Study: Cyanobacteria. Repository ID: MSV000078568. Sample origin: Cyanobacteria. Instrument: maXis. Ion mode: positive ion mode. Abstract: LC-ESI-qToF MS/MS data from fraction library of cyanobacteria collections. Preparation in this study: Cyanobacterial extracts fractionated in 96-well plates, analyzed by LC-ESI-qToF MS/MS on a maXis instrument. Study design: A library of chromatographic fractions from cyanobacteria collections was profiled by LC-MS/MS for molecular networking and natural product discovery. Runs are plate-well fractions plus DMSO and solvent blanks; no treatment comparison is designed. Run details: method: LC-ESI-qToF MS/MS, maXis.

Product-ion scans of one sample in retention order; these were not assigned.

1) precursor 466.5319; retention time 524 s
[107.0850,5]; [117.0722,7]; [134.1030,5]; [140.9719,4]; [151.0766,4]; [187.1031,4]; [211.2044,4]; [214.2509,5]
[215.2566,5]; [224.1983,4]; [228.8805,4]; [239.1495,4]; [242.2805,3]; [243.2824,5]; [251.1588,6]; [257.2483,5]
[262.9296,5]; [301.1838,4]; [320.6841,5]; [371.2031,4]; [390.3721,5]; [412.2262,6]; [412.7203,5]; [436.3264,5]
[436.8421,6]; [447.2532,5]; [464.3040,5]; [464.5099,5]; [466.5326,100]

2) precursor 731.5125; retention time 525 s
[230.0322,5]; [234.1772,6]; [273.1050,6]; [287.0031,6]; [289.0737,5]; [305.2109,6]; [320.8801,7]; [341.2149,5]
[347.1375,5]; [347.2896,5]; [362.9286,6]; [415.4014,5]; [420.2712,5]; [441.2000,5]; [494.5550,6]; [504.2804,5]
[505.2775,6]; [506.4907,5]; [515.3758,6]; [520.2626,6]; [520.3210,23]; [521.3187,19]; [522.2075,5]; [569.4158,5]
[574.0463,5]; [687.1099,5]; [702.2806,5]; [704.4026,6]; [710.5753,6]; [712.4653,5]; [712.5344,6]; [718.4491,5]
[719.4097,5]; [728.4650,7]; [729.4881,12]; [731.5157,100]

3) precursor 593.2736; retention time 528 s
[183.0767,3]; [202.1214,2]; [380.2226,3]; [411.3481,3]; [433.2442,3]; [447.2195,4]; [460.2270,9]; [461.2287,8]
[474.2391,3]; [476.2160,4]; [477.2218,2]; [478.1943,2]; [479.2438,2]; [487.2439,3]; [489.2646,3]; [492.2443,3]
[493.2510,3]; [505.2140,6]; [511.2092,2]; [519.2415,3]; [526.4276,3]; [533.2524,23]; [533.4053,3]; [534.2559,6]
[535.2556,7]; [535.2976,2]; [540.7391,3]; [548.2710,3]; [564.2355,4]; [565.2915,3]; [577.5164,2]; [590.4119,4]
[591.0319,2]; [591.3184,3]; [591.4106,2]; [593.2744,100]

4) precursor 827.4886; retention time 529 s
[121.1032,11]; [135.0797,11]; [154.0932,10]; [184.9666,10]; [185.0442,12]; [193.1625,14]; [253.1327,10]; [285.2393,25]
[315.1834,10]; [355.2295,14]; [381.1468,10]; [393.3033,12]; [470.2714,10]; [483.7596,11]; [499.3581,10]; [517.2755,50]
[551.2786,14]; [566.3044,10]; [586.4537,10]; [625.4523,11]; [647.4694,10]; [659.3420,35]; [660.3513,23]; [685.3684,14]
[701.4019,12]; [729.4101,14]; [739.4190,12]; [741.4152,25]; [781.4409,62]; [782.4571,18]; [783.4454,12]; [809.4672,20]
[810.4750,13]; [824.5115,13]; [825.4780,50]; [827.4861,100]

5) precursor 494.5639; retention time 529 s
[117.1389,5]; [147.1250,4]; [175.1053,3]; [186.0917,4]; [191.0522,4]; [212.1985,3]; [226.9486,4]; [238.0458,4]
[242.2796,4]; [248.1022,5]; [266.0076,4]; [270.3145,6]; [283.1720,7]; [285.0641,4]; [288.9235,4]; [291.9129,4]
[294.9575,4]; [331.1976,3]; [336.2441,3]; [341.1597,3]; [344.1624,3]; [351.1278,3]; [355.1560,3]; [363.7897,3]
[407.9066,4]; [455.2905,3]; [457.3057,3]; [460.2985,5]; [475.2957,4]; [476.0250,4]; [480.2508,4]; [483.2563,5]
[484.7670,3]; [485.2798,4]; [485.7710,5]; [494.5648,100]

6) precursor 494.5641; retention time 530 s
[135.1191,3]; [155.1748,2]; [179.1101,2]; [182.0307,2]; [199.1304,2]; [226.9484,4]; [231.0676,2]; [257.1941,2]
[267.1590,2]; [270.3174,3]; [283.1755,3]; [288.9232,5]; [319.1498,2]; [324.3693,2]; [329.2157,2]; [330.1300,2]
[339.1666,2]; [340.1680,2]; [350.9005,2]; [395.2399,2]; [397.7327,2]; [406.7579,2]; [409.2665,2]; [444.2367,2]
[446.7147,2]; [452.1281,2]; [456.3445,2]; [460.2645,2]; [460.8453,2]; [463.7596,2]; [469.1865,3]; [474.7233,2]
[491.4095,4]; [492.4058,4]; [492.7578,2]; [494.5661,100]

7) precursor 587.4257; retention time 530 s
[88.9110,4]; [105.0714,5]; [135.1145,4]; [158.9637,4]; [162.1336,4]; [173.0806,4]; [189.0930,5]; [191.9998,4]
[193.1515,4]; [202.0677,5]; [226.9515,4]; [287.1406,5]; [293.2101,7]; [296.9881,4]; [302.1484,4]; [305.1171,4]
[314.2760,5]; [320.1212,4]; [321.0799,4]; [422.7230,4]; [429.1473,4]; [429.2545,6]; [484.3553,4]; [517.3071,4]
[522.9720,5]; [547.3267,4]; [572.4500,4]; [574.3659,4]; [580.2575,5]; [584.3206,4]; [584.3880,5]; [585.3772,8]
[585.4154,7]; [585.4556,5]; [585.8853,4]; [587.4282,100]

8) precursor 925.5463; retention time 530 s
[341.9333,2]; [565.9571,3]; [677.9781,3]; [789.9852,4]; [790.9880,3]; [922.0100,100]; [922.1832,2]; [923.0139,36]
[924.0245,5]; [925.5455,10]

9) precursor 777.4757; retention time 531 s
[101.0214,2]; [111.0424,2]; [122.1063,2]; [145.0683,2]; [185.1048,2]; [195.1400,2]; [211.2007,3]; [247.0877,2]
[275.2024,2]; [285.2400,4]; [286.2425,3]; [313.2739,2]; [331.1901,2]; [332.1907,4]; [333.2018,2]; [415.3083,2]
[469.2735,17]; [470.2740,5]; [481.3781,2]; [482.2071,2]; [544.3416,2]; [549.2657,4]; [551.2802,4]; [560.3073,2]
[595.4154,2]; [596.5250,3]; [597.5143,3]; [603.4589,2]; [617.4271,3]; [681.4271,2]; [736.0258,2]; [773.5380,3]
[774.4948,3]; [774.5521,2]; [775.4609,6]; [777.4755,100]

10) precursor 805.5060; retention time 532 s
[69.9024,4]; [145.0659,3]; [149.1429,5]; [237.2176,5]; [284.1242,3]; [301.0838,4]; [313.2732,3]; [333.2063,9]
[334.2146,3]; [351.2278,4]; [401.2494,3]; [464.9778,3]; [477.2279,3]; [491.2638,4]; [493.2592,4]; [495.2906,20]
[495.3592,3]; [496.2987,6]; [496.8797,3]; [497.3057,5]; [521.3122,5]; [551.2841,10]; [573.3839,3]; [627.3955,3]
[643.4631,4]; [675.3621,4]; [676.3771,5]; [693.4105,4]; [708.4445,3]; [713.3868,4]; [713.4409,3]; [714.3788,8]
[801.4594,9]; [802.4802,5]; [803.4835,10]; [805.5070,100]

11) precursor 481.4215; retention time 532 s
[109.1088,5]; [177.1074,4]; [211.2111,5]; [212.2044,5]; [229.2360,4]; [237.1992,5]; [255.0791,6]; [266.1019,6]
[274.9435,4]; [285.1920,6]; [286.2518,4]; [305.6806,6]; [331.2159,5]; [355.1412,6]; [359.2186,4]; [361.3910,4]
[371.1611,4]; [400.2294,4]; [423.7509,5]; [425.1902,4]; [427.7797,5]; [441.1208,4]; [445.2689,7]; [455.2993,4]
[459.8377,5]; [464.3986,4]; [475.2613,6]; [475.7622,4]; [479.3735,11]; [481.4200,100]

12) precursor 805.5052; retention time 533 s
[149.1344,3]; [163.1120,2]; [175.1475,2]; [212.2014,2]; [226.0828,2]; [226.9525,2]; [227.1554,2]; [307.2380,2]
[333.2021,3]; [334.2141,2]; [339.3022,2]; [373.1230,2]; [399.0317,2]; [442.9744,2]; [492.2757,2]; [495.2350,2]
[495.2893,10]; [495.4166,2]; [496.2990,5]; [497.2993,3]; [497.3367,2]; [523.3862,2]; [551.2798,4]; [626.5331,2]
[673.3414,2]; [693.4188,2]; [693.9667,2]; [708.4337,2]; [713.3704,4]; [715.3983,3]; [793.9777,2]; [801.4730,4]
[801.5511,2]; [802.4811,5]; [803.4913,15]; [805.5043,100]

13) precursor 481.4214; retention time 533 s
[109.1005,3]; [133.0817,3]; [158.9913,3]; [205.0464,3]; [213.0779,4]; [218.9605,3]; [257.1143,3]; [288.2453,4]
[327.7620,5]; [337.2194,3]; [347.8499,3]; [390.2110,3]; [394.2355,4]; [412.3000,4]; [413.2610,4]; [421.3737,3]
[422.2280,4]; [425.2024,3]; [439.1456,3]; [463.3311,3]; [473.7914,5]; [475.2742,4]; [476.2727,5]; [479.3832,5]
[481.4221,100]

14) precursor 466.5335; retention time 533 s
[173.0283,5]; [231.0748,5]; [235.1681,5]; [240.8732,7]; [242.2799,9]; [248.0898,5]; [259.1640,5]; [332.1582,4]
[351.2547,6]; [353.1672,5]; [367.2449,5]; [367.3479,6]; [371.1533,5]; [380.2615,6]; [409.7176,7]; [464.2441,6]
[464.4242,6]; [464.4585,6]; [466.5347,100]

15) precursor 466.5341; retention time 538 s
[109.1025,6]; [131.9772,6]; [212.1955,5]; [218.1571,7]; [242.2861,6]; [260.9902,6]; [270.1265,5]; [292.0558,5]
[301.2114,4]; [301.2390,6]; [319.2137,5]; [323.2195,8]; [331.3315,4]; [378.2961,7]; [383.1505,4]; [401.2960,7]
[402.2994,5]; [412.2473,4]; [412.7526,5]; [413.4605,7]; [420.2752,4]; [445.3664,4]; [452.3141,5]; [464.3259,6]
[464.3731,4]; [464.4712,5]; [464.7801,5]; [466.5320,100]

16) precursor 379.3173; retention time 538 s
[213.0517,6]; [256.1162,6]; [268.7838,5]; [291.7089,6]; [295.1937,10]; [301.2062,4]; [313.2042,12]; [314.2038,5]
[325.2265,6]; [331.2115,17]; [358.2646,8]; [360.2451,5]; [376.3167,5]; [377.1318,5]; [379.3181,100]

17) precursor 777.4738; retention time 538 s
[109.0318,4]; [127.1519,5]; [177.1629,4]; [211.2064,6]; [212.1984,5]; [234.1801,5]; [285.2419,13]; [289.2158,7]
[291.1958,5]; [315.1056,5]; [333.1998,5]; [335.2183,20]; [349.2469,4]; [421.0957,4]; [468.2794,5]; [469.2231,5]
[469.2756,58]; [470.2745,11]; [479.3722,5]; [497.2876,4]; [511.1867,5]; [549.2621,8]; [551.2899,8]; [553.2922,22]
[560.3214,5]; [602.4231,5]; [615.4075,6]; [617.4393,6]; [731.4305,5]; [738.0636,4]; [749.2116,5]; [765.9471,4]
[774.4964,5]; [775.4587,7]; [775.5262,7]; [777.4722,100]

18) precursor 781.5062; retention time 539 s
[124.1247,1]; [211.2070,1]; [243.0826,1]; [277.1822,1]; [285.2419,2]; [286.2450,1]; [313.2788,1]; [331.1822,1]
[335.2144,3]; [336.2215,1]; [453.1993,1]; [469.2765,11]; [470.2824,3]; [471.2828,1]; [553.2963,3]; [554.3010,1]
[589.4509,1]; [599.4261,1]; [619.4514,1]; [667.4058,1]; [777.4753,9]; [778.4758,10]; [779.4859,11]; [781.5057,100]

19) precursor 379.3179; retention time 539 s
[71.0822,6]; [172.1131,10]; [181.1590,7]; [204.1297,7]; [230.1771,7]; [241.2285,9]; [295.1899,5]; [296.1928,7]
[301.2184,9]; [307.1716,11]; [311.2032,7]; [313.2060,7]; [316.1806,7]; [322.3221,7]; [331.1940,7]; [342.2046,8]
[354.2301,9]; [359.2034,7]; [377.2496,6]; [377.3058,6]; [379.3164,100]

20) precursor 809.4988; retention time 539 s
[125.1023,6]; [129.0622,6]; [197.1133,6]; [219.2049,6]; [245.1620,9]; [277.1784,6]; [315.1985,7]; [335.1790,15]
[336.0033,6]; [338.0861,6]; [342.1604,6]; [352.2513,6]; [445.2644,6]; [449.3729,6]; [495.2971,6]; [496.3032,6]
[497.3039,14]; [498.3077,9]; [534.2697,6]; [553.2648,11]; [581.8598,6]; [590.4369,6]; [599.3739,7]; [601.4710,9]
[617.0142,6]; [618.1127,6]; [630.0997,9]; [647.4340,9]; [677.3833,6]; [713.3740,6]; [775.4432,6]; [805.5075,21]
[805.9905,6]; [806.5099,30]; [807.5078,21]; [809.5002,100]

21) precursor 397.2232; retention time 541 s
[98.9734,7]; [171.0312,7]; [181.0144,6]; [190.0824,7]; [191.0302,8]; [195.0612,9]; [211.1045,7]; [211.2052,10]
[215.1778,7]; [237.0931,8]; [249.0763,8]; [258.2261,7]; [269.1110,6]; [285.0963,12]; [285.1385,6]; [285.2433,19]
[286.3136,8]; [292.1194,9]; [303.1906,7]; [329.1378,15]; [329.1760,7]; [330.6835,7]; [347.1502,19]; [348.1596,7]
[348.1915,8]; [349.1914,11]; [349.6885,8]; [351.2100,12]; [353.6985,7]; [354.1890,7]; [365.1618,27]; [366.1601,9]
[371.1904,9]; [378.2561,9]; [379.3210,7]; [397.2246,100]

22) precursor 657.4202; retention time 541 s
[95.0820,9]; [109.0963,9]; [127.0376,12]; [129.0510,9]; [147.1171,9]; [148.1165,8]; [176.1181,9]; [193.1222,19]
[209.1393,10]; [211.1312,19]; [211.2077,9]; [212.2090,9]; [226.9485,9]; [267.1631,27]; [285.1718,16]; [285.2416,100]
[286.1680,14]; [286.2396,10]; [287.2493,18]; [299.1460,9]; [319.1676,8]; [380.2111,8]; [412.2071,10]; [429.2134,36]
[429.2586,12]; [430.2106,14]; [463.1983,8]; [477.3588,16]; [478.3557,9]; [479.3762,13]; [495.3675,98]; [496.3671,38]
[585.3699,13]; [639.4068,29]; [641.4528,9]; [657.4286,22]

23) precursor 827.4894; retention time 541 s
[181.0465,9]; [274.1810,10]; [282.9813,10]; [313.2149,10]; [313.2672,13]; [325.1333,9]; [332.1836,10]; [333.0584,10]
[359.1657,11]; [383.1755,9]; [419.3171,14]; [424.2139,10]; [427.3022,9]; [498.2982,14]; [510.2469,14]; [519.2878,26]
[549.2693,14]; [591.3036,11]; [597.3439,13]; [607.3232,9]; [615.4351,12]; [658.4038,9]; [686.4335,9]; [701.3989,14]
[702.3499,16]; [741.4116,44]; [742.4059,15]; [783.5195,10]; [795.5415,10]; [809.4764,13]; [810.5011,12]; [823.5157,29]
[824.5313,23]; [824.6208,21]; [825.4722,13]; [827.4940,100]

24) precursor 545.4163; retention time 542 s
[133.0679,4]; [149.1454,6]; [152.1108,4]; [159.1194,4]; [212.1928,3]; [231.9137,3]; [241.9618,3]; [246.1407,5]
[246.9939,4]; [275.1251,4]; [283.1990,3]; [313.2678,4]; [321.3118,3]; [323.1411,3]; [327.1714,4]; [353.2608,5]
[369.3381,4]; [401.2334,4]; [437.2126,5]; [477.7203,4]; [478.3121,4]; [498.4248,4]; [498.4781,5]; [498.9804,4]
[499.5007,3]; [509.4504,4]; [519.0152,6]; [524.1744,3]; [542.4199,3]; [543.3936,9]; [545.4171,100]

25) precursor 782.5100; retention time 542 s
[109.0693,7]; [149.1308,8]; [171.1302,6]; [181.1135,6]; [185.0588,6]; [251.0517,6]; [264.1607,9]; [278.2138,6]
[285.2389,15]; [313.2724,11]; [333.2038,11]; [335.2118,19]; [335.2483,9]; [469.2737,42]; [469.3312,7]; [470.2771,29]
[471.2820,10]; [498.2296,10]; [502.1152,6]; [534.2099,9]; [550.2799,7]; [553.2961,37]; [554.2983,13]; [604.4819,7]
[619.1026,6]; [619.4483,8]; [634.2038,8]; [681.4107,9]; [766.6914,9]; [777.4780,7]; [778.4776,54]; [779.4846,85]
[780.4900,48]; [780.5496,25]; [780.9954,7]; [782.5080,100]

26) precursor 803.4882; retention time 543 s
[95.0819,8]; [185.0397,10]; [203.0505,11]; [227.0534,8]; [243.0816,8]; [313.2752,18]; [315.1038,10]; [333.2073,8]
[343.1357,10]; [375.1229,8]; [397.1754,9]; [491.2578,9]; [493.2821,9]; [494.2860,9]; [495.2920,10]; [497.3172,12]
[549.2695,11]; [551.2818,11]; [566.3044,9]; [583.3890,8]; [588.4742,9]; [592.3196,14]; [606.3425,11]; [625.4524,9]
[675.4099,9]; [677.3884,25]; [715.3997,25]; [716.4080,12]; [717.4095,18]; [718.3975,8]; [758.4645,9]; [783.4466,8]
[785.4827,12]; [787.4938,8]; [801.4788,55]; [803.4893,100]

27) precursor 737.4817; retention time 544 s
[121.1013,6]; [135.0854,6]; [147.0792,6]; [157.1021,7]; [173.0403,6]; [175.0763,6]; [255.1743,14]; [273.1784,7]
[275.1895,6]; [285.2413,100]; [286.2498,9]; [307.1888,10]; [313.2713,20]; [339.1765,14]; [347.2247,9]; [349.1726,6]
[413.2148,8]; [414.2202,8]; [439.3483,12]; [479.3730,54]; [480.3713,9]; [508.5891,7]; [517.3896,11]; [518.3904,8]
[535.3989,6]; [541.3549,6]; [557.4208,15]; [559.4438,6]; [575.4338,8]; [623.4155,12]; [723.4672,7]; [734.4424,6]
[734.4961,7]; [735.4399,7]; [735.4993,7]; [737.4827,14]

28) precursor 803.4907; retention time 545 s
[125.1022,10]; [179.1407,10]; [239.2325,10]; [287.1513,12]; [288.1707,11]; [299.0632,10]; [313.2703,14]; [315.1038,12]
[349.2293,15]; [380.2651,10]; [400.1534,11]; [425.1815,14]; [495.2857,15]; [496.2938,10]; [497.3068,20]; [514.8425,10]
[550.2731,10]; [563.2978,11]; [564.2836,13]; [587.4555,11]; [589.3248,10]; [595.3303,11]; [657.7242,13]; [677.3757,13]
[713.3755,17]; [715.3901,17]; [715.5602,12]; [716.4380,10]; [757.4536,14]; [770.5477,11]; [772.9750,11]; [799.4278,11]
[799.5267,14]; [801.4905,24]; [801.5421,13]; [803.4875,100]

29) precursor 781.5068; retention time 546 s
[153.1188,2]; [183.0632,1]; [285.2417,1]; [301.0848,2]; [311.2522,1]; [313.2725,3]; [335.2197,3]; [357.1391,1]
[469.2762,12]; [470.2787,2]; [541.2878,2]; [553.2969,5]; [554.2986,1]; [601.4479,3]; [602.4495,2]; [603.4575,2]
[604.4631,3]; [610.3708,1]; [611.3675,2]; [612.3751,2]; [619.4551,2]; [620.4478,1]; [621.4171,1]; [642.3638,2]
[650.3964,2]; [651.4060,2]; [731.4316,2]; [733.4338,1]; [759.4633,2]; [760.4465,2]; [761.4645,2]; [764.5013,1]
[777.4696,10]; [778.4792,14]; [779.4857,23]; [781.5052,100]

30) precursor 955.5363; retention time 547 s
[128.0535,5]; [137.0624,6]; [175.9517,5]; [221.1215,6]; [245.0582,5]; [257.1333,5]; [313.2721,7]; [363.2129,5]
[365.0929,4]; [374.2424,5]; [393.1612,5]; [417.2378,5]; [467.5389,5]; [504.8748,4]; [505.3535,5]; [518.2878,5]
[535.4344,5]; [629.2759,4]; [636.3554,5]; [656.3521,4]; [659.3691,7]; [677.3314,5]; [679.3328,29]; [680.3276,13]
[682.4431,5]; [687.8038,6]; [752.2709,5]; [793.4761,8]; [821.7238,6]; [869.7134,5]; [874.8922,5]; [952.5779,9]
[953.4672,5]; [953.5170,8]; [953.5776,26]; [955.5358,100]

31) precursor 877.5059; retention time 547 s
[105.0679,9]; [134.1122,5]; [229.1997,7]; [243.0831,8]; [271.1841,6]; [315.1022,7]; [448.1964,8]; [461.1400,5]
[485.2534,5]; [487.2272,7]; [529.2414,6]; [543.2913,23]; [545.2953,6]; [557.2728,5]; [613.4334,5]; [615.3102,5]
[616.3148,9]; [656.3414,5]; [670.3617,6]; [709.3812,8]; [725.4169,6]; [749.4111,8]; [750.4274,9]; [773.5840,5]
[790.4660,10]; [807.4743,8]; [829.5071,5]; [831.4645,49]; [832.4653,5]; [833.4705,13]; [846.2662,5]; [859.4666,5]
[860.4952,8]; [875.5482,7]; [875.6125,7]; [877.5089,100]

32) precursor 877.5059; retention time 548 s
[107.0912,8]; [119.0879,7]; [196.1310,7]; [201.0744,7]; [203.0279,7]; [243.0850,15]; [285.2222,7]; [315.1085,12]
[375.1711,7]; [387.1700,7]; [425.2229,7]; [447.1930,10]; [493.2439,7]; [517.2414,6]; [529.2374,11]; [531.2382,7]
[543.2916,49]; [544.2940,11]; [601.2599,7]; [615.3206,12]; [616.3105,10]; [749.4207,27]; [789.4484,9]; [790.4451,7]
[801.4508,8]; [819.4689,9]; [831.4670,62]; [831.5667,7]; [832.4747,32]; [833.4606,7]; [834.4590,10]; [859.5120,12]
[860.4981,9]; [861.4755,9]; [874.5726,7]; [877.5060,100]

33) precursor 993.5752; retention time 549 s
[155.0707,7]; [176.1551,9]; [226.9648,7]; [314.1491,6]; [318.1835,7]; [333.2692,6]; [348.0876,8]; [393.3153,6]
[550.1895,8]; [643.5254,6]; [659.3584,22]; [660.3629,9]; [719.3245,11]; [723.3282,7]; [731.3793,12]; [732.3895,8]
[745.3781,8]; [764.2079,6]; [789.4808,7]; [799.4608,8]; [812.4418,8]; [825.4364,8]; [865.4843,18]; [866.4953,8]
[900.1930,7]; [905.5231,11]; [924.5355,13]; [946.3937,6]; [947.5242,48]; [948.5411,10]; [949.5362,9]; [975.5452,7]
[975.5695,8]; [976.5764,7]; [991.5342,7]; [993.5739,100]

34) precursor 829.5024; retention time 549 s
[149.0992,12]; [227.0475,13]; [247.8610,13]; [288.9317,12]; [301.0958,12]; [313.2731,21]; [359.1620,13]; [371.1674,15]
[373.1136,13]; [385.1841,26]; [415.1581,23]; [423.1938,15]; [424.1795,15]; [429.1640,19]; [443.1965,16]; [455.1973,12]
[456.2340,12]; [457.2123,18]; [497.2479,21]; [519.2865,42]; [520.2953,20]; [521.2257,13]; [521.2981,17]; [591.3065,30]
[592.3146,22]; [593.3230,16]; [605.3280,15]; [633.3469,13]; [647.3641,21]; [662.3885,24]; [741.4719,17]; [810.4705,18]
[811.4815,18]; [827.4832,55]; [827.5737,13]; [829.5031,100]

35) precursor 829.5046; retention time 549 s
[98.0667,11]; [129.0579,11]; [243.0778,16]; [279.1676,9]; [295.1732,10]; [315.1086,14]; [355.0214,9]; [361.1718,9]
[371.1306,11]; [371.1675,11]; [385.1837,12]; [413.1597,10]; [424.1802,14]; [457.2297,17]; [519.2962,31]; [537.2741,13]
[537.2809,15]; [539.2875,10]; [578.2963,18]; [591.3109,23]; [592.3130,19]; [605.3296,16]; [620.3542,10]; [622.3353,10]
[647.3898,11]; [648.3879,17]; [662.4037,10]; [663.4133,10]; [701.3892,12]; [702.4030,10]; [702.4407,12]; [734.4221,13]
[742.4264,11]; [785.4545,13]; [827.4918,34]; [829.5010,100]

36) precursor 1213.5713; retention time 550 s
[115.9509,7]; [157.0948,9]; [264.9702,9]; [289.1417,8]; [299.2633,7]; [322.1403,9]; [323.1341,8]; [356.2788,8]
[358.0881,7]; [364.1053,11]; [461.1492,8]; [500.3199,8]; [535.2463,7]; [561.4183,7]; [573.4271,7]; [581.3469,9]
[586.8208,8]; [605.2850,7]; [607.2903,100]; [608.1824,7]; [608.2913,53]; [609.2853,12]; [616.4762,7]; [628.2287,8]
[629.2568,7]; [665.1167,10]; [668.3698,10]; [706.2217,9]; [712.2005,9]; [739.5415,8]; [777.4946,9]; [913.5776,8]
[969.5440,8]; [1168.4003,8]; [1169.4958,8]; [1211.6342,10]

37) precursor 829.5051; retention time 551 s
[185.0446,3]; [243.0815,3]; [301.0856,3]; [313.0929,3]; [333.1964,3]; [371.1717,5]; [373.1084,6]; [400.2533,2]
[443.1965,3]; [470.2069,3]; [497.3057,3]; [519.2878,15]; [520.2991,2]; [591.3055,7]; [605.3318,3]; [619.3367,2]
[622.3320,5]; [634.3585,2]; [647.3718,3]; [648.3704,3]; [661.3786,3]; [662.4056,4]; [701.4279,4]; [702.4314,8]
[719.4301,2]; [743.4252,5]; [744.4351,3]; [761.4814,5]; [783.4579,5]; [784.4626,4]; [811.4787,6]; [812.4928,4]
[813.5008,3]; [826.5531,3]; [827.4951,5]; [829.5048,100]

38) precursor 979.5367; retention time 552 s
[130.0386,5]; [142.0586,5]; [226.9487,9]; [283.2791,6]; [293.2270,6]; [362.9284,6]; [407.2556,6]; [469.3308,5]
[474.8792,5]; [494.5668,9]; [495.2943,5]; [509.2804,5]; [523.4133,5]; [530.2565,5]; [535.4205,6]; [571.2408,6]
[601.2756,5]; [657.3569,5]; [660.3799,6]; [677.3080,14]; [678.3220,11]; [696.2332,5]; [705.3539,9]; [706.3526,9]
[707.3741,7]; [771.5039,6]; [817.4807,6]; [843.4834,5]; [906.5333,6]; [921.6008,6]; [956.9106,5]; [957.4738,5]
[974.6994,5]; [977.3708,5]; [977.5837,42]; [979.5378,100]

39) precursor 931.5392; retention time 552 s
[128.1120,8]; [147.0791,7]; [153.0670,5]; [159.1117,7]; [189.0108,7]; [197.1030,7]; [206.1707,8]; [252.1660,7]
[269.1689,7]; [295.0908,7]; [307.1750,5]; [310.9539,6]; [339.0491,8]; [365.1251,10]; [369.1925,7]; [379.1560,6]
[397.2047,7]; [474.2721,6]; [491.2792,6]; [498.3178,7]; [509.2639,7]; [612.4642,6]; [626.3734,6]; [634.1130,7]
[653.3050,20]; [654.3221,14]; [655.3173,6]; [662.4902,6]; [681.3469,11]; [769.4673,7]; [769.6862,8]; [770.4901,6]
[873.9975,8]; [927.6528,6]; [929.5320,6]; [931.5334,100]

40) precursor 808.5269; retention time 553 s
[130.0590,12]; [149.1331,11]; [158.9661,11]; [278.1638,13]; [286.2751,11]; [311.2608,12]; [312.2714,11]; [313.2709,36]
[331.2373,16]; [335.2343,16]; [368.1454,11]; [373.1958,11]; [417.8347,13]; [433.3215,11]; [448.3102,11]; [495.2872,36]
[496.2880,21]; [497.2781,11]; [501.3748,14]; [517.2661,11]; [522.6122,11]; [527.2726,13]; [553.2947,13]; [595.3217,13]
[609.4731,18]; [627.4592,16]; [645.4763,12]; [716.4657,13]; [720.4187,11]; [728.1265,12]; [803.4326,13]; [804.4913,50]
[804.9847,12]; [805.5090,37]; [806.5105,41]; [808.5292,100]
